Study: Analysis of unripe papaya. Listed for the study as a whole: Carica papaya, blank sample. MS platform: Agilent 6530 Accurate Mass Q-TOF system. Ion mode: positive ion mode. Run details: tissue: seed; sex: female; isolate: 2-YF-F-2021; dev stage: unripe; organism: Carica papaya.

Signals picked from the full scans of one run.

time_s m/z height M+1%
98 655.857 2.2e3 -
98 466.878 1.6e3 48
98 627.863 1.5e3 -
98 443.961 1.5e3 -
98 430.888 1.3e3 -
98 583.883 1.3e3 -
98 529.873 1.2e3 -
98 544.865 1.2e3 51
98 469.903 1.2e3 -
98 427.905 3.7e3 -
98 257.978 3.6e3 -
98 556.859 3.5e3 -
98 412.921 3.2e3 -
98 187.064 3.1e3 -
98 638.877 2.8e3 -
98 263.931 2.8e3 29
98 411.922 2.5e3 -
98 558.856 2.4e3 -
98 268.012 2.4e3 -
98 524.899 1.9e3 -
98 658.849 1.7e3 47
98 671.838 1.6e3 -
98 598.865 1.6e3 -
98 202.934 1.6e3 -
98 644.854 1.2e3 -
98 444.957 1.2e3 -
98 280.983 1.2e3 -
99 353.943 3.4e3 -
99 251.158 3.2e3 -
99 344.870 2.3e3 -
99 458.854 2.2e3 43
99 657.853 2.2e3 -
99 286.922 2.0e3 -
99 402.900 1.9e3 -
99 338.960 1.7e3 -
99 456.937 1.7e3 -
99 468.898 1.5e3 -
99 328.980 1.4e3 -
99 497.908 1.4e3 -
99 525.902 1.3e3 -
99 486.880 1.3e3 -
99 485.892 1.3e3 -
99 86.958 1.2e3 -
99 370.957 3.2e3 -
99 540.878 3.2e3 -
99 108.961 3.2e3 -
99 656.856 3.1e3 -
99 230.888 3.0e3 -
99 156.049 3.0e3 -
99 424.951 2.7e3 -
99 639.878 2.7e3 -
99 541.878 2.6e3 -
99 528.873 2.3e3 -
99 401.903 2.2e3 -
99 300.901 2.0e3 -
99 354.958 2.0e3 -
99 139.970 1.7e3 -
99 628.860 1.7e3 48
99 254.939 1.6e3 -
99 470.907 1.6e3 -
99 599.863 1.5e3 -
99 154.962 1.5e3 -
99 543.874 1.5e3 -
99 612.883 1.3e3 -
99 500.897 1.3e3 -
99 86.992 1.2e3 -
99 371.949 1.2e3 -
99 442.961 3.7e3 -
99 640.876 3.3e3 -
99 129.978 2.5e3 -
99 270.026 2.5e3 -
99 654.856 2.4e3 -
99 441.960 2.4e3 -
99 498.903 2.4e3 -
99 338.917 2.0e3 -
99 301.042 1.8e3 -
99 416.877 1.8e3 -
99 215.915 1.7e3 -
99 484.888 1.6e3 -
99 352.896 1.6e3 -
99 267.927 1.4e3 -
99 626.863 1.4e3 -
99 582.885 1.3e3 -
99 140.913 1.3e3 -
99 485.885 1.2e3 -
99 512.883 3.3e3 -
99 641.873 2.7e3 -
99 401.900 2.3e3 -
99 186.962 2.3e3 -
99 130.020 1.7e3 -
99 415.883 1.7e3 -
99 468.904 1.7e3 -
99 600.861 1.6e3 58
99 672.836 1.5e3 -
99 527.890 1.5e3 -
99 271.029 1.4e3 -
99 499.901 1.4e3 -
99 452.899 1.2e3 -
100 440.965 3.6e3 -
100 222.939 2.6e3 -
100 513.885 2.3e3 -
100 285.028 2.0e3 -
100 300.044 2.0e3 -
100 84.034 1.3e3 -
100 530.864 1.2e3 -
100 297.942 2.6e3 -
100 298.001 1.6e3 -
100 339.960 1.6e3 -
100 644.841 1.2e3 46
100 525.898 1.8e3 -
101 140.964 2.7e3 -
101 257.936 2.6e3 -
101 130.022 1.7e3 -
101 114.101 1.3e3 -
101 429.889 1.3e3 -
101 154.965 1.5e3 -
101 234.180 2.4e3 -
101 115.018 1.3e3 -
102 143.958 1.5e3 -
102 293.180 1.2e3 -
102 88.947 1.2e3 -
102 139.963 1.2e3 -
102 99.969 1.2e3 -
103 140.958 2.2e3 -
103 157.167 1.7e3 -
104 169.093 1.9e3 -
104 128.950 1.6e3 -
104 153.947 1.4e3 -
104 246.178 3.1e3 -
104 140.954 1.8e3 -
104 130.964 1.8e3 -
104 158.002 1.8e3 -
105 246.176 2.9e3 -
105 257.195 2.4e3 -
105 96.962 1.6e3 -
105 175.973 1.3e3 -
105 123.593 1.8e3 -
105 188.174 2.8e3 -
105 170.089 1.9e3 -
105 116.070 1.6e3 -
105 103.058 1.2e3 -
106 215.090 1.9e3 -
106 170.039 1.4e3 -
106 318.127 2.4e3 -
106 304.148 2.9e3 -
106 308.113 1.4e3 -
106 337.172 1.2e3 -
107 343.140 2.4e3 32
107 338.180 1.7e3 -
107 248.057 1.5e3 -
107 284.134 1.2e3 -
107 373.025 1.2e3 -
107 236.903 3.2e3 -
107 194.029 3.2e3 -
107 223.022 2.8e3 -
107 194.031 2.8e3 -
107 315.945 1.9e3 -
108 410.982 1.3e3 -
108 276.868 1.2e3 -
108 420.802 1.2e3 -
108 488.785 3.1e3 25
108 336.841 2.6e3 -
108 334.990 2.6e3 -
108 302.059 1.9e3 -
108 572.746 2.0e3 31
108 399.910 1.6e3 -
108 406.824 1.5e3 -
108 418.043 1.3e3 -
108 504.759 1.2e3 -
109 418.949 3.1e3 -
109 444.791 1.8e3 -
109 656.706 1.7e3 -
109 504.766 1.3e3 -
109 311.075 1.2e3 -
109 588.718 1.2e3 -
109 294.842 3.1e3 -
109 610.714 3.1e3 -
109 404.824 2.9e3 -
109 490.785 1.8e3 -
109 357.246 1.7e3 -
109 740.668 1.3e3 -
109 376.803 3.4e3 -
109 694.675 2.4e3 -
109 670.833 1.9e3 -
109 862.596 1.8e3 -
109 352.813 1.7e3 -
109 586.870 1.6e3 -
109 696.673 1.6e3 -
109 778.639 1.5e3 -
109 651.790 1.3e3 -
109 464.051 1.3e3 -
109 462.764 3.2e3 -
109 358.831 2.9e3 -
109 1046.495 1.9e3 52
109 190.910 1.8e3 -
109 612.710 1.5e3 -
109 946.562 1.2e3 -
109 1130.458 1.2e3 60
110 962.535 3.1e3 44
110 714.647 1.8e3 -
